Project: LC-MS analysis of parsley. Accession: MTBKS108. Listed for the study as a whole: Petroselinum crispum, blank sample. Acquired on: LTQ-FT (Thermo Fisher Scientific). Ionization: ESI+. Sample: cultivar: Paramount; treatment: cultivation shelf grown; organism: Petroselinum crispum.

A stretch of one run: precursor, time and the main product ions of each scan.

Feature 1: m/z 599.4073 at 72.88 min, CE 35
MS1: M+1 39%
strong (>30%): 507.4268 581.4791
medium (5-30%): 209.1297 221.2231 377.3375 391.4578 441.4170 508.5366 563.5016 582.6044
weak (<5%): 207.2182 233.1946 281.2269 359.3660 364.3759 401.3329 493.4446 525.4539

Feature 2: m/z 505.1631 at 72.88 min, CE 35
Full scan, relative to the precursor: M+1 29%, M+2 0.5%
strong (>30%): 263.1838 470.4821
medium (5-30%): 146.0888 217.2066 254.2440 256.7498 279.1177 284.0652 301.0783 313.1526 348.2916 378.1994 398.2838 406.1098 414.9771 445.3395 487.3649 488.5203

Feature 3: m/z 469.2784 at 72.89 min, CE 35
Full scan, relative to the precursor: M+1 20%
strong (>30%): 215.0997 307.3497 451.3144
medium (5-30%): 159.0298 213.2264 225.1015 231.1630 233.1867 243.2545 251.2765 281.1890 313.2521 323.2596 341.2451 349.3455 359.3117 415.3860 433.4143

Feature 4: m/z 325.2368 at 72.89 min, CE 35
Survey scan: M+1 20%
strong (>30%): 215.1331 233.1275 268.1298 307.2657
medium (5-30%): 135.0685 251.1711 269.1604
weak (<5%): 149.0640 173.1070 205.2599 212.2563 235.2008 289.2851

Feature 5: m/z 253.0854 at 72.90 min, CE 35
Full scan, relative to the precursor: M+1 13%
strong (>30%): 150.9571 151.9650 153.0406
medium (5-30%): 128.9787 130.0107 186.1543 198.1186 226.0247 227.1539 239.2656 240.2105
weak (<5%): 170.0769 180.2291

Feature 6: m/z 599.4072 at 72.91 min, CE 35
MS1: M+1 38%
strong (>30%): 508.3503 509.4868 582.4987 583.5515
medium (5-30%): 221.1029 222.1236 322.2765 358.3391 365.3498 378.4538 392.4287 442.5295 490.5056 520.4621 564.5407 565.5566
weak (<5%): 223.1631 494.6011

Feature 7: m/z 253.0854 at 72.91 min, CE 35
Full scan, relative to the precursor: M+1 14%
strong (>30%): 150.9684 151.9438 152.9514
medium (5-30%): 128.9999 130.0438 198.1581 226.1226 227.1569 239.1846 240.1305
weak (<5%): 131.0617 167.0701 168.0671 186.1334 225.2739

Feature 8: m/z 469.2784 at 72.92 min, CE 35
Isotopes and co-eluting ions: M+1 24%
strong (>30%): 307.3061
medium (5-30%): 171.1247 185.1800 213.2468 227.0829 231.1287 233.2484 243.2529 275.2452 281.3002 317.3727 323.3058 341.2221 349.4039 377.2913 415.4471 433.3806 451.4242

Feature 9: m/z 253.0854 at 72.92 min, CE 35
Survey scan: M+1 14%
strong (>30%): 150.9353
medium (5-30%): 128.8923 225.0408 238.0406
weak (<5%): 197.0649

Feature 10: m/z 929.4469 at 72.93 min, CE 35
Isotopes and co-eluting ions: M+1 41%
strong (>30%): 583.3022 619.7907 676.5352 677.2786 735.6422 755.4880 781.7991 841.2834 885.5540

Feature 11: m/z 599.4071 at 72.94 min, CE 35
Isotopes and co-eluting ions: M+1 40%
strong (>30%): 508.4233 582.4690 583.5510
medium (5-30%): 221.1645 222.2277 360.3958 365.3947 378.2673 392.3773 442.5162 490.5407 507.3952 509.4673 526.4011 564.4564 565.6028
weak (<5%): 234.1641 542.1727

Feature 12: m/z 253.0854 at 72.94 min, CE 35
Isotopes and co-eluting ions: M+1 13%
strong (>30%): 150.9490
medium (5-30%): 128.9977 225.0342 238.1600
weak (<5%): 185.0710 197.0398

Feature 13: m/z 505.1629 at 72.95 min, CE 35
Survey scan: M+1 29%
strong (>30%): 281.2413 415.4163 489.3773
medium (5-30%): 173.1050 221.1694 223.0533 225.1717 233.2690 253.0599 255.1042 263.2874 299.3564 302.1467 349.3486 352.3772 397.3562 461.3083 471.5116

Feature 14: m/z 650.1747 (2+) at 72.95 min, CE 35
strong (>30%): 398.1113 524.1019
medium (5-30%): 352.1182 604.1005 616.3987
weak (<5%): 308.1630 617.3547 621.9105 631.3351

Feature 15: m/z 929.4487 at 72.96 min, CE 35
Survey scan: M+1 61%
strong (>30%): 608.6522 676.1764 677.1830 696.3776 717.5601 777.6296 866.9515 885.0266 899.2355
medium (5-30%): 485.5442 495.4344 539.3084 912.1259

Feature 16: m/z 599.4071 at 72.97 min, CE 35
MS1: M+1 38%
strong (>30%): 508.4416 582.4579 583.5597
medium (5-30%): 221.1875 222.2386 360.2675 378.3943 392.4119 442.4695 507.6113 509.4532 564.5287 565.6374
weak (<5%): 203.2366 209.1648 300.3065 366.3649 391.4232

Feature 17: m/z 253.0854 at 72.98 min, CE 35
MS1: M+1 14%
strong (>30%): 150.9878
medium (5-30%): 128.8832 225.0808 238.1840
weak (<5%): 185.0848 197.1099

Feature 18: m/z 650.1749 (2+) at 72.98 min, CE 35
strong (>30%): 398.1082 524.1231
medium (5-30%): 352.1014 604.0641 616.3365 617.4016
weak (<5%): 631.5084 632.3239

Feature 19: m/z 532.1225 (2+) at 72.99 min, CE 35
strong (>30%): 406.0162
medium (5-30%): 367.3159 406.7253
weak (<5%): 368.3298

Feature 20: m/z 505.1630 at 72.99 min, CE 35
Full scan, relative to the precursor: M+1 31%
strong (>30%): 281.2007 415.3547 489.4371
medium (5-30%): 167.0806 207.0812 221.1328 237.1077 253.0602 254.2454 259.1602 293.1627 309.1074 397.3663 399.1354 449.2271 471.3689 488.3890 498.2360

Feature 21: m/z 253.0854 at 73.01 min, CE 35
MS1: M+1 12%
strong (>30%): 150.9395
medium (5-30%): 129.0018 225.1261 238.1546
weak (<5%): 185.0301 197.1256

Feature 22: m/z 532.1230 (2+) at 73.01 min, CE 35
strong (>30%): 405.9141
medium (5-30%): 367.3538 406.8280
weak (<5%): 368.4474

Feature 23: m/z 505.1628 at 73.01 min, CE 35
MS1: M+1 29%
strong (>30%): 221.2046 415.4289 461.1503 489.4745
medium (5-30%): 170.9315 173.1756 195.0874 207.1457 209.1653 239.1710 241.2409 253.1550 263.2475 277.0970 299.1945 335.2268 398.8048 471.5120

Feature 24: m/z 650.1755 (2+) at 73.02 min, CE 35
strong (>30%): 397.9755 524.2019
medium (5-30%): 352.0914 604.0755 616.2943 631.4283
weak (<5%): 221.1320 617.4719 632.4263

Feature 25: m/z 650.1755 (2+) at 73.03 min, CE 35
strong (>30%): 524.1745
medium (5-30%): 398.0480
weak (<5%): 271.1288

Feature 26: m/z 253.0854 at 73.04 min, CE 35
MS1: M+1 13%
strong (>30%): 150.9561
medium (5-30%): 128.9536 225.1154 238.0868
weak (<5%): 152.0482 197.0887

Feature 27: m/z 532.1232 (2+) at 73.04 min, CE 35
strong (>30%): 405.9920
medium (5-30%): 367.3776 406.6928

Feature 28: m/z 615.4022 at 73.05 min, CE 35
strong (>30%): 523.5329 597.4083
medium (5-30%): 221.1500 225.2699 233.1491 285.2653 286.2469 303.3073 341.2005 363.1799 377.4551 389.4736 407.2761 439.4802 441.4471 491.1682 533.3910 579.3986

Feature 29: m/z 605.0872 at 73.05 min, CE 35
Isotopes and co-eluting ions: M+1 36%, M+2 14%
strong (>30%): 353.0674
medium (5-30%): 309.0936 352.0107

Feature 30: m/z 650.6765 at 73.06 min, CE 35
strong (>30%): 524.0499
medium (5-30%): 271.1597 398.0911 524.7507
weak (<5%): 519.1707 604.1057

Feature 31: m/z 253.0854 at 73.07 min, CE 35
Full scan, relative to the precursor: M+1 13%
strong (>30%): 151.0063
medium (5-30%): 128.9098 225.1402 238.1274
weak (<5%): 102.9575 166.9054 179.1222 197.1849

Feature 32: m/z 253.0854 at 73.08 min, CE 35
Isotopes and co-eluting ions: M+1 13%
strong (>30%): 151.0037
medium (5-30%): 129.0640 197.1003 225.1903 238.2324
weak (<5%): 152.0137 167.1340 185.1939

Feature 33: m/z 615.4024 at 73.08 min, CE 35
strong (>30%): 523.5006 597.4764
medium (5-30%): 221.2080 233.1149 263.2393 283.2891 286.2033 362.6982 363.3495 377.4418 378.3689 389.3838 407.3154 439.4060 441.3094 533.3210 579.5093 596.7767

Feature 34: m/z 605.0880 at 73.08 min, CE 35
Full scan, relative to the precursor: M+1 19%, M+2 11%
strong (>30%): 353.0092
medium (5-30%): 309.0750
weak (<5%): 307.0561

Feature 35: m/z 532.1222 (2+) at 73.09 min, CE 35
strong (>30%): 406.2559
medium (5-30%): 407.2188

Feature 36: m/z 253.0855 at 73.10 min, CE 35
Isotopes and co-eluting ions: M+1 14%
strong (>30%): 151.0198
medium (5-30%): 128.9868 151.9958 197.1936 225.1939 238.1261

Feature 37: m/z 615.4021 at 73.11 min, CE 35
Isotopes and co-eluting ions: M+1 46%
strong (>30%): 523.4195 597.5308
medium (5-30%): 207.1447 221.1394 271.2010 285.2945 286.2424 289.1111 299.2127 363.2086 377.3362 378.2811 441.2838 491.3455 533.4680 561.5881 579.4232 596.9217

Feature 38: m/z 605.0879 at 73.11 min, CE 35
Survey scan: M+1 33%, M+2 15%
strong (>30%): 352.9696
medium (5-30%): 309.0442
weak (<5%): 307.0831

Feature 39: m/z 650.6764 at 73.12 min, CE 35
strong (>30%): 524.1299
medium (5-30%): 271.1109 398.0562 519.2277 524.8087
weak (<5%): 604.0547

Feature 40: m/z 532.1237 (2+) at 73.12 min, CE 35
strong (>30%): 406.2539
medium (5-30%): 407.2573

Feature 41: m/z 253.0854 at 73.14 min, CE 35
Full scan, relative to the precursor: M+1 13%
strong (>30%): 151.0332
medium (5-30%): 129.0145 225.2180 238.1747
weak (<5%): 167.2163 185.1366

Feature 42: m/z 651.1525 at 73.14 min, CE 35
strong (>30%): 271.0812 519.2520 524.3848
medium (5-30%): 398.0670
weak (<5%): 399.0989 525.1512

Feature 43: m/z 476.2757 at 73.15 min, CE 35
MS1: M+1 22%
strong (>30%): 335.3496
medium (5-30%): 458.2453
weak (<5%): 271.2282 272.1446

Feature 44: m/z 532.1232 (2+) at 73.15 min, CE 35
strong (>30%): 406.1918
medium (5-30%): 406.9406

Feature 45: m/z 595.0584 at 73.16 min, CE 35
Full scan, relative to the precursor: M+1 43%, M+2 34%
strong (>30%): 343.0133
medium (5-30%): 360.8062

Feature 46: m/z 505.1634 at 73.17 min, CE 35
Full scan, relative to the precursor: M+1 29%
strong (>30%): 301.2338 486.5439 487.3911
medium (5-30%): 275.0234 281.1722 302.0343 309.3219 328.9343 357.1367 373.1507 393.3939 403.3590 405.3630 459.3529 459.9826 461.6678 476.1008 483.3229

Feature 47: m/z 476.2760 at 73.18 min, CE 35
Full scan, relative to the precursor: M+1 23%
strong (>30%): 335.3146
medium (5-30%): 458.4002

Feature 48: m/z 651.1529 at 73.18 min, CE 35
strong (>30%): 271.0754 519.2372 524.3834
medium (5-30%): 397.9913 433.1985 525.1930
weak (<5%): 399.1295 475.2241 565.1181 617.4326

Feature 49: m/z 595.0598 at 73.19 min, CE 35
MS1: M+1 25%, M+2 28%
strong (>30%): 343.1081
medium (5-30%): 360.6923
weak (<5%): 576.3270

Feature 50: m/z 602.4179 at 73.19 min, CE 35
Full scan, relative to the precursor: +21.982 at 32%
strong (>30%): 509.4771 510.4818 583.4600 584.4883
medium (5-30%): 213.2085 221.2316 222.1619 287.2476 308.1869 350.8960 378.3268 379.3408 392.4052 491.8694 545.5892 547.5134 565.5450 566.5486

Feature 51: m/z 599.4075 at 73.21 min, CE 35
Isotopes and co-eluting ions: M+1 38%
strong (>30%): 507.4298 581.4697
medium (5-30%): 221.1674 281.2618 441.3459 563.5562
weak (<5%): 209.1432 233.1905 299.3410 359.3857 364.2852 373.3732 377.3407 391.3255 415.3436 489.5223 493.3922

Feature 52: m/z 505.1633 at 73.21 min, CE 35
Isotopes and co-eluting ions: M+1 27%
strong (>30%): 301.1475 487.5262
medium (5-30%): 354.3432 408.8279 414.9093 431.4051 442.9620 460.3059 461.2948 468.5090 469.2478 470.1048 486.7495 490.0871
weak (<5%): 392.7537 411.2553 456.4978 490.8814

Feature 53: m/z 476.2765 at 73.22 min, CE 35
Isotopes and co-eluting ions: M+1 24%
strong (>30%): 335.3161
medium (5-30%): 458.3781

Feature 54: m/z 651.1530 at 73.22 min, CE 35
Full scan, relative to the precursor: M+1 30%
strong (>30%): 271.1475 519.2712 524.4858
medium (5-30%): 398.0764 399.0824 475.0749
weak (<5%): 403.2812 565.3019

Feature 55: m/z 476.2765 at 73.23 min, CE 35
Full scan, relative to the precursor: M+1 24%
strong (>30%): 335.2982 336.3321
medium (5-30%): 459.4115

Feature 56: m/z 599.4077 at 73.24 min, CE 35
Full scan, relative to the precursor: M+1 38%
strong (>30%): 507.4410 581.4738
medium (5-30%): 221.1906 281.2432 441.3869 489.4732 563.4517
weak (<5%): 209.1189 299.3295 364.3466 373.4041 377.3067 391.4115 415.4504 493.4952

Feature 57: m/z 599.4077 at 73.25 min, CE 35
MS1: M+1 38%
strong (>30%): 507.4496 581.4559
medium (5-30%): 209.1135 221.2142 233.1705 281.2097 299.2204 373.3805 377.4320 391.3572 441.3881 489.3777 493.4372 508.5212 563.4961 582.5443
weak (<5%): 364.2755 415.3516

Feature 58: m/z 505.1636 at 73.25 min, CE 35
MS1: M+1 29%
strong (>30%): 301.2375 487.5652
medium (5-30%): 164.0278 196.1650 271.2634 283.2826 310.1558 345.3999 375.2256 381.1091 407.4731 432.3895 443.7985 459.3636 461.3693 476.5323 486.8544
weak (<5%): 488.6831

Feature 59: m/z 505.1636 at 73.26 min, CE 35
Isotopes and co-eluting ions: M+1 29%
strong (>30%): 189.0877 254.7278 313.2904 387.3046 398.3932 407.3116 465.1925 487.3549 488.2202
medium (5-30%): 233.2744 300.9995 302.3537 359.0676 380.2289 388.9579 409.2848 446.2368 473.9838

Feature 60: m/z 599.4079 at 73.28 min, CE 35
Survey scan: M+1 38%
strong (>30%): 507.4285 581.5208
medium (5-30%): 221.1696 281.2915 364.3282 377.3948 391.4330 441.3857 489.4461 563.4794
weak (<5%): 209.1643 233.2421 237.2526 299.2705 359.3633 373.3579 415.4449 493.4108

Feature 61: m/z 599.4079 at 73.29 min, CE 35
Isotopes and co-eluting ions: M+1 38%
strong (>30%): 507.4344 581.4649
medium (5-30%): 221.1017 281.3399 364.4213 377.3207 391.3622 441.3796 508.4231 563.4979 582.5080
weak (<5%): 209.1982 299.3317 359.2628 373.3677 489.5140 493.4542 564.4691

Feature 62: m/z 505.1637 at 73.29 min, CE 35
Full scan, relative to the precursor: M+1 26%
strong (>30%): 302.1413 380.2603 400.2010 450.1306 461.2701 488.4539
medium (5-30%): 230.2387 251.2550 287.9648 298.2119 365.4230 366.2910 375.3066 431.4616 433.1415 446.4763 474.0169 476.5700

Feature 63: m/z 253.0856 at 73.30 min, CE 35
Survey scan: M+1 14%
strong (>30%): 150.9895 151.9560 153.0146
medium (5-30%): 128.9954 130.0078 198.1171 226.0896 227.1289 239.1356 240.1153
weak (<5%): 131.0175 167.1265 168.0205 170.0672 180.0930 186.0239 199.1722 237.2086

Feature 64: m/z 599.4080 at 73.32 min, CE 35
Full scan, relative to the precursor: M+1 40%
strong (>30%): 507.4072 508.4572 581.4853 582.5825
medium (5-30%): 207.1832 209.1875 221.0798 237.2405 281.3392 359.4009 364.2917 365.3715 377.2961 391.3903 441.4164 493.4987 563.4924 564.5359

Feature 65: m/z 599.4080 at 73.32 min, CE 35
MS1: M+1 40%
strong (>30%): 508.4059 509.3932 582.4998 583.4418
medium (5-30%): 207.1981 221.1447 222.1704 282.2722 299.2554 364.4343 365.3848 378.4279 391.9445 442.3805 443.3715 507.4034 564.4183 565.6255

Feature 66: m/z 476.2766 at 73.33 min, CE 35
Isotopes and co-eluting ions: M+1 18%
strong (>30%): 335.2386 336.3358
medium (5-30%): 459.2887
weak (<5%): 458.2918

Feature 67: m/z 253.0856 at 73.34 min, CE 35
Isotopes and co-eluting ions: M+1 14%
strong (>30%): 151.0061 151.9436 153.0179
medium (5-30%): 128.9907 130.0292 168.0674 180.0512 186.1547 198.2449 226.1076 227.1772 237.1402 239.1074 240.1265
weak (<5%): 130.9924 156.1163 185.1432 199.0896

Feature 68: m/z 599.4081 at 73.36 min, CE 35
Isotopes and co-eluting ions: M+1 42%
strong (>30%): 507.4228 508.5193 509.3981 582.4855 583.4517
medium (5-30%): 207.0707 221.2010 222.2461 249.0510 287.2144 288.2205 392.3936 418.1989 490.9105 491.6658 546.6210 564.4466 565.4802

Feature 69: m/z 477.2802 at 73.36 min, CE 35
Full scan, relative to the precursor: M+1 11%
strong (>30%): 335.3373 336.3058
medium (5-30%): 459.3739

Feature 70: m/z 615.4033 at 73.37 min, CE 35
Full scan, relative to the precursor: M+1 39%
strong (>30%): 523.4514 524.5378 597.5287 598.4576
medium (5-30%): 209.2202 221.2103 237.2158 259.1577 286.2451 299.3544 389.3957 390.3577 429.2941 506.0418 510.4655 557.3508 579.6563 580.5707

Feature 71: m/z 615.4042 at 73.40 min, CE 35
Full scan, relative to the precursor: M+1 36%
strong (>30%): 523.4620 524.4834 597.5038 598.4914
medium (5-30%): 220.9832 222.1021 233.1946 287.3487 389.4535 505.4142 506.4562 509.4122 557.4834 580.4962
weak (<5%): 364.2195 373.2365 390.2334 457.3647

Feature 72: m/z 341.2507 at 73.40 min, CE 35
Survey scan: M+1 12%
strong (>30%): 323.3186
medium (5-30%): 135.0425
weak (<5%): 305.3204

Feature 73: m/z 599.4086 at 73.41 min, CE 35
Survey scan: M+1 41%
strong (>30%): 508.4838 509.4941 582.5369 583.4533
medium (5-30%): 221.2051 222.1760 223.1952 259.2382 362.3364 375.1716 391.3536 438.9117 441.2380 507.8642 527.5317 554.8640 564.8562 565.6259

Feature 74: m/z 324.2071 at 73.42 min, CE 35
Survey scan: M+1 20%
strong (>30%): 268.2247
medium (5-30%): 99.9800 306.2493
weak (<5%): 212.1106
